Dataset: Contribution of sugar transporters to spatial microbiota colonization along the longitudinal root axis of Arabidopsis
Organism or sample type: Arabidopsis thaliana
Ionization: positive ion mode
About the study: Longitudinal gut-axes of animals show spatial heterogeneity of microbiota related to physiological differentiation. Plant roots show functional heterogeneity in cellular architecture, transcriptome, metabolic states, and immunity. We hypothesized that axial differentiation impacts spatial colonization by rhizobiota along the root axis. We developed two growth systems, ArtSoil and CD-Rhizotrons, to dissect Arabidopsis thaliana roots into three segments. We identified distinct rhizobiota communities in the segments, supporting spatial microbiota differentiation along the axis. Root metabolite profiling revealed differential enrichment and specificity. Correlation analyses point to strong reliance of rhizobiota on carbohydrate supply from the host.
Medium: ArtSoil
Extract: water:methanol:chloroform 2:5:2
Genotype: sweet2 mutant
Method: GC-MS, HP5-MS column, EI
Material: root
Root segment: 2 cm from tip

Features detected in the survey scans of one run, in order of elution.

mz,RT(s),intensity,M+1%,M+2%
179.0,306,2.0e3,-,-
121.0,307,3.9e3,17,-
192.0,308,1.4e4,20,11
137.0,308,1.1e4,-,-
94.6,308,1.1e4,-,-
162.0,308,1.1e4,-,-
166.0,308,1.1e4,16,7
138.0,308,1.0e4,-,-
208.0,308,8.1e3,21,12
115.0,308,4.8e3,-,-
123.0,308,1.8e3,-,-
157.0,308,6.2e3,-,-
111.0,308,4.9e3,-,-
156.0,308,4.1e3,-,-
139.0,308,3.1e3,-,-
96.2,308,3.0e3,-,-
99.1,308,7.7e3,-,-
141.0,308,5.9e3,-,-
98.1,309,6.7e3,-,-
221.0,312,2.2e3,-,-
173.0,314,3.6e3,18,-
193.0,314,1.7e3,-,-
191.0,315,1.5e4,17,-
117.0,315,1.3e4,-,-
133.0,315,1.3e4,-,-
178.0,315,2.1e3,22,-
85.1,316,1.3e4,-,-
99.1,317,3.6e3,-,-
68.0,317,1.6e3,-,-
204.1,318,5.1e3,-,-
189.0,318,2.4e3,-,-
159.0,318,1.3e4,20,7
116.0,318,2.3e3,-,-
145.0,318,2.0e3,-,-
140.0,319,1.4e4,-,-
120.0,319,1.1e4,-,-
198.0,319,2.1e3,-,-
220.0,319,3.4e3,-,-
157.0,321,1.5e4,8,-
104.0,321,1.3e4,-,-
